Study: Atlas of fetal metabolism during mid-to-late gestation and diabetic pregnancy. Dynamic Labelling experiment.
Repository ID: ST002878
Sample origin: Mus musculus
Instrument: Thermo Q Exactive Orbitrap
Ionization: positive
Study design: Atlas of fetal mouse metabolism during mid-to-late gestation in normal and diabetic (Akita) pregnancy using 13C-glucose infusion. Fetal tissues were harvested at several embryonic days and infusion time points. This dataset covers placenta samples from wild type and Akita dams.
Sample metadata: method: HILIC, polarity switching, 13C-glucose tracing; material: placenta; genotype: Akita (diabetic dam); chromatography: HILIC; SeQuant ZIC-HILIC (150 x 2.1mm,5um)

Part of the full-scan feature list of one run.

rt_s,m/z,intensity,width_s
812,156.1379,4.9e3,572
812,110.1045,4.5e3,39
812,280.2624,4.1e3,13
812,169.1332,4.0e3,256
812,381.8785,4.0e3,176
815,219.0820,9.1e4,20
815,219.1079,3.4e4,20
815,253.0953,1.6e4,23
815,241.0637,1.6e4,16
815,235.0560,1.4e4,16
815,259.0744,9.8e3,16
815,325.0455,8.7e3,16
815,131.1288,8.4e3,23
815,226.9036,8.2e3,129
815,250.8909,7.5e3,129
815,87.0787,7.0e3,13
815,104.0935,6.7e3,23
815,391.0512,5.7e3,20
815,235.1687,5.4e3,109
815,160.9010,5.0e3,109
815,369.0216,4.8e3,267
815,101.0792,4.6e3,96
819,175.1287,4.1e4,27
819,70.0649,2.6e4,20
819,104.1140,1.9e4,17
819,104.1180,1.6e4,20
819,382.8752,1.5e4,186
819,104.0973,1.3e4,24
819,175.1446,1.1e4,23
819,155.0697,8.7e3,76
819,256.2623,8.3e3,37
819,300.8838,8.2e3,123
819,161.0956,7.5e3,651
819,175.1368,6.8e3,36
819,171.1014,6.1e3,43
819,308.0897,6.1e3,63
819,326.8800,5.8e3,129
819,105.0700,4.8e3,497
819,104.0907,4.7e3,14
819,344.2263,4.3e3,458
822,105.1041,6.6e4,24
822,290.2676,9.5e3,489
822,234.1843,6.0e3,752
822,182.0839,5.8e3,17
822,332.1839,5.1e3,149
822,391.9588,4.4e3,491
822,120.1018,4.1e3,146
822,180.9035,4.0e3,89
826,104.1128,2.1e4,27
826,322.9089,1.1e4,186
826,433.3292,8.4e3,83
826,104.1918,6.0e3,13
826,113.0961,5.4e3,27
826,303.9019,5.3e3,259
826,146.9252,5.2e3,183
826,104.1225,5.1e3,24
826,103.0867,4.2e3,79
829,304.8982,2.1e4,222
829,396.9145,1.1e4,259
829,290.8829,6.2e3,79
829,296.0504,6.0e3,229
829,114.1187,5.1e3,59
832,151.6251,2.2e4,27
836,175.1123,2.0e4,13
836,126.0660,4.9e3,59
836,258.2781,4.5e3,301
836,305.8978,3.8e3,20
836,191.1635,2.9e3,17
842,116.1069,1.2e4,53
842,112.1086,8.2e3,143
842,362.0215,3.4e3,73
845,234.9168,3.2e4,139
845,112.1081,1.0e4,103
845,366.8724,7.7e3,106
845,140.0700,4.1e3,40
845,426.8386,3.9e3,96
845,246.9209,3.8e3,53
845,515.9850,2.8e3,40
845,240.1697,2.7e3,26
845,168.1014,2.7e3,23
849,344.8908,6.8e3,219
849,383.8748,4.5e3,26
849,101.0792,3.4e3,150
852,218.9357,6.6e3,160
855,179.1060,3.1e3,16
858,340.8806,9.4e3,113
858,110.0965,3.9e3,222
858,357.9878,2.8e3,50
858,152.1066,2.7e3,100
862,274.9092,2.1e4,123
862,112.1161,8.9e3,268
862,162.0756,5.4e3,60
862,268.1619,5.2e3,20
862,123.5941,5.0e3,17
862,212.1111,4.9e3,30
862,213.1841,3.9e3,255
862,364.8643,3.8e3,149
862,165.0906,3.7e3,216
862,187.1071,3.5e3,235
862,164.9201,3.5e3,119
862,87.0444,3.2e3,36
862,138.0910,3.1e3,76
862,149.1321,2.9e3,113
865,72.0813,6.3e4,402
865,89.1076,2.1e4,601
865,212.1045,1.9e4,70
865,404.1733,1.3e4,36
865,122.0712,8.8e3,46
865,189.1237,8.8e3,20
865,112.1154,7.7e3,110
865,130.0496,7.3e3,69
865,146.1172,4.6e3,235
865,290.1699,4.3e3,13
865,356.8542,3.5e3,36
865,140.0815,3.1e3,90
865,154.1222,2.8e3,46
865,339.3436,2.8e3,36
869,132.0765,4.4e4,17
869,163.1154,1.9e4,23
869,204.1224,1.4e4,23
869,131.1176,9.2e3,30
869,258.1091,8.5e3,56
869,147.0760,6.8e3,69
869,202.0679,6.0e3,376
869,247.1775,5.7e3,27
869,240.1527,4.0e3,17
869,317.9957,3.3e3,66
869,85.0651,3.1e3,33
869,136.1118,3.0e3,209
872,144.1128,4.8e4,23
872,233.1488,4.7e4,27
872,190.1312,2.5e4,23
872,234.1328,2.1e4,27
872,168.9456,1.9e4,159
872,254.1691,1.6e4,27
872,198.1121,1.4e4,27
872,215.1384,1.3e4,27
872,172.1075,1.2e4,23
872,239.1686,1.1e4,23
872,256.1759,1.1e4,27
872,211.1161,8.2e3,23
872,400.2210,5.5e3,17
872,421.1714,5.1e3,337
872,126.1024,5.1e3,33
872,273.1411,4.7e3,20
872,184.9194,4.4e3,106
872,280.0955,4.3e3,343
872,380.8723,4.1e3,56
872,221.1583,3.7e3,13
872,151.0862,3.2e3,93
872,268.1030,2.9e3,63
872,155.0811,2.9e3,119
872,145.0968,2.6e3,33
875,265.1106,9.3e3,43
875,404.8571,8.4e3,123
875,189.1413,7.6e3,27
875,202.9330,5.9e3,109
875,216.1222,4.3e3,20
875,153.0654,3.7e3,166
875,198.1232,2.9e3,43
875,202.1066,2.7e3,27
878,213.1227,4.2e3,169
878,300.9270,4.0e3,150
878,264.8883,3.6e3,43
882,250.9992,3.2e3,20
882,212.1637,3.1e3,129
882,165.1269,2.8e3,27
885,192.1224,1.7e4,30
885,240.9175,3.8e3,163
885,203.0521,3.3e3,50
888,383.8747,3.0e3,76
888,253.1788,2.9e3,50
892,215.1020,2.7e3,53
892,249.1839,2.2e3,33
898,130.1224,2.9e3,120
898,153.1018,2.6e3,56
898,171.1200,2.4e3,53
902,212.1049,1.8e4,43
902,81.0451,2.3e3,30
905,99.0806,2.4e3,47
908,224.1272,3.2e3,30
908,162.0545,2.4e3,33
912,316.1869,5.5e3,379
912,156.0418,3.4e3,27
915,212.1270,3.8e3,73
915,251.1997,2.9e3,23
918,174.1120,2.9e3,60
918,85.0764,2.8e3,30
918,414.8756,2.3e3,23
922,212.0776,5.0e3,97
925,140.1066,3.9e3,222
925,121.0647,2.8e3,33
925,143.0699,2.5e3,110
928,212.1046,1.9e4,53
928,313.9821,3.1e3,106
928,241.2155,2.6e3,43
928,271.2256,2.6e3,47
932,223.1684,2.7e3,37
935,399.1427,4.8e3,412
935,212.1130,3.9e3,40
935,124.0868,2.5e3,60
938,354.9172,2.8e3,57
942,166.0859,2.7e3,63
945,212.0861,2.0e4,186
945,212.0807,9.7e3,186
945,262.1427,3.4e3,110
945,141.1018,3.1e3,126
945,498.8476,3.0e3,50
945,303.2126,2.9e3,37
945,158.0960,2.8e3,40
945,225.1840,2.7e3,60
945,450.0084,2.3e3,33
949,168.1015,2.8e3,77
949,162.0545,2.5e3,20
952,177.1018,2.7e4,64
952,103.0867,3.4e3,186
952,154.1222,2.7e3,50
952,85.0651,2.6e3,106
952,235.9636,2.5e3,23
952,147.1680,2.1e3,27
955,204.1224,2.1e4,13
955,156.0417,1.2e4,17
955,140.0691,1.1e4,13
955,461.8983,2.9e3,53
955,96.0639,2.9e3,57
955,191.1636,2.7e3,50
955,179.1061,2.7e3,109
955,279.1003,2.5e3,40
958,198.1231,3.2e3,33
958,468.8522,3.1e3,97
958,352.9357,3.1e3,60
958,152.0702,2.9e3,140
958,174.1119,2.2e3,30
965,110.1046,3.2e3,113
965,346.9805,3.1e3,77
965,294.2050,2.8e3,17
965,658.7860,2.4e3,37
968,212.1082,9.3e3,160
972,81.0451,2.5e3,67
975,178.1051,2.8e3,36
978,320.2167,3.0e3,27
978,262.1234,2.8e3,50
978,138.0170,2.2e3,53
982,83.0859,3.8e3,249
982,151.0750,3.1e3,245
982,382.8445,3.0e3,40
982,440.8361,2.7e3,93
982,294.9172,2.6e3,27
982,215.1019,2.6e3,40
982,313.9406,2.5e3,24
982,774.7730,2.3e3,23
985,275.9225,2.8e3,37
985,181.0854,2.5e3,63
985,461.8980,2.2e3,17
985,199.1323,2.1e3,47
988,444.8456,4.5e3,249
988,183.1376,3.6e3,166
988,538.8377,2.9e3,63
992,240.1697,3.4e3,116
992,356.8903,3.4e3,107
992,156.0417,3.1e3,33
995,73.0846,3.5e3,259
995,454.8131,3.1e3,150
995,166.0858,3.0e3,46
995,206.0663,2.4e3,47
998,418.8911,3.3e3,53
998,158.0960,3.2e3,36
998,177.1269,2.9e3,105
998,194.1364,2.8e3,33
998,218.1856,2.6e3,26
1002,255.0964,9.4e3,40
1005,290.8829,3.1e3,36
1005,115.0865,2.5e3,26
1015,542.8133,5.8e3,506
1015,98.9844,2.9e3,23
1015,354.2087,2.8e3,53
1015,213.1476,2.8e3,50
1018,215.0761,2.5e3,23
1018,85.0764,2.5e3,30
1021,173.1362,4.5e3,441
1021,366.8718,3.8e3,17
1021,268.1029,3.7e3,96
1021,212.1265,3.3e3,56
1021,198.1231,2.6e3,43
1025,152.0701,3.3e3,30
1025,197.1166,2.9e3,126
1031,235.9636,3.4e3,63
1031,191.1635,2.9e3,30
1035,130.0649,2.8e3,86
1035,240.9297,2.7e3,13
1042,461.8979,3.3e3,46
1045,112.1088,4.8e3,128
1045,244.9444,3.0e3,89
1045,110.1046,2.7e3,23
1048,471.8807,3.1e3,26
1048,691.7908,2.6e3,23
1051,212.0805,1.1e4,73
1051,99.0806,3.3e3,136
1051,154.1222,3.0e3,16
1051,85.0651,2.9e3,36
1055,209.0681,1.5e4,437
1055,199.0959,3.1e3,20
1055,168.1015,3.0e3,56
1055,212.1637,2.8e3,86
1058,253.1788,3.0e3,182
1058,555.8123,2.9e3,36
1064,375.9358,2.0e4,477
1064,188.1278,3.3e3,248
1068,299.2569,3.6e3,180
1068,477.8705,3.3e3,26
1071,119.0395,7.9e4,146
1071,212.0805,1.1e4,56
1074,356.8904,4.5e3,157
1074,652.8387,4.0e3,251
1074,130.1224,3.5e3,59
1074,347.9645,3.4e3,105
1074,455.9087,2.7e3,56
1077,634.8285,4.4e3,281
1077,162.0756,3.2e3,195
1077,585.9881,3.2e3,149
1077,367.9097,3.2e3,33
1077,478.8741,2.8e3,56
1077,252.1432,2.7e3,33
1081,133.0856,4.4e3,261
1081,275.9224,3.9e3,75
1081,468.8523,3.5e3,141
1081,377.9322,3.3e3,42
1081,213.1226,3.1e3,75
1084,317.9329,6.2e3,301
1084,153.1018,4.5e3,354
1084,160.9010,4.1e3,46
1084,314.1779,3.3e3,179
1084,115.0865,3.1e3,95
1084,313.9325,3.0e3,39
1084,96.0639,2.7e3,69
1084,213.1113,2.6e3,26
1087,136.0212,4.5e4,367
1087,137.0763,8.4e3,16
1087,138.0679,7.3e3,20
1087,556.8518,6.7e3,477
1087,212.1269,4.3e3,36
1087,103.0867,3.6e3,121
1087,212.0614,3.5e3,26
1087,120.0807,2.6e3,33
1094,110.1046,3.0e3,23
1094,136.1117,3.0e3,101
1097,148.0600,3.6e3,36
1097,376.9359,3.3e3,202
1100,138.0546,6.4e3,563
1100,140.0814,3.3e3,56
1100,166.0858,3.0e3,65
1100,410.0161,3.0e3,33
1100,173.0164,2.8e3,20
1100,187.0960,2.7e3,29
1104,452.8788,2.4e4,497
1104,169.1331,3.2e3,127
1104,264.1584,3.1e3,33
1104,99.0806,2.9e3,26
1107,268.1030,3.1e3,56
1107,113.0961,3.0e3,26
1107,198.1231,2.9e3,26
1110,194.1364,3.3e3,16
1110,202.1067,3.2e3,26
1110,140.1066,3.1e3,43
1110,555.8125,2.8e3,39
1113,461.8978,3.3e3,59
1120,212.0767,6.4e3,161
1120,124.0966,3.9e3,175
1120,241.2155,2.9e3,52
1123,212.0803,1.2e4,29
1123,121.0646,3.0e3,26
1123,133.0856,3.0e3,16
1123,85.0763,2.9e3,101
1126,212.1032,2.3e4,204
1126,786.7790,4.7e3,387
1126,454.8130,3.6e3,137
1126,274.9306,3.6e3,20
1130,585.9882,3.8e3,143
1130,296.0505,3.3e3,33
1130,124.0868,3.0e3,26
1133,102.0131,8.3e4,194
1133,146.1171,4.0e3,78
1133,249.1842,3.4e3,29
1133,353.9326,3.2e3,42
1133,594.8054,3.2e3,23
1133,418.8908,3.0e3,23
1133,260.9421,3.0e3,33
1133,237.1840,2.9e3,29
1136,209.0593,3.8e3,327
1136,316.9116,3.7e3,36
1139,102.1279,3.3e3,104
1143,209.1534,3.9e3,101
1143,143.0698,3.8e3,105
1143,262.1426,3.4e3,226
1143,110.1045,2.8e3,26
1143,354.2088,2.5e3,26
1146,271.2255,3.1e3,23
1146,159.0760,2.9e3,16
1149,472.8650,3.5e3,111
1149,573.8183,3.5e3,82
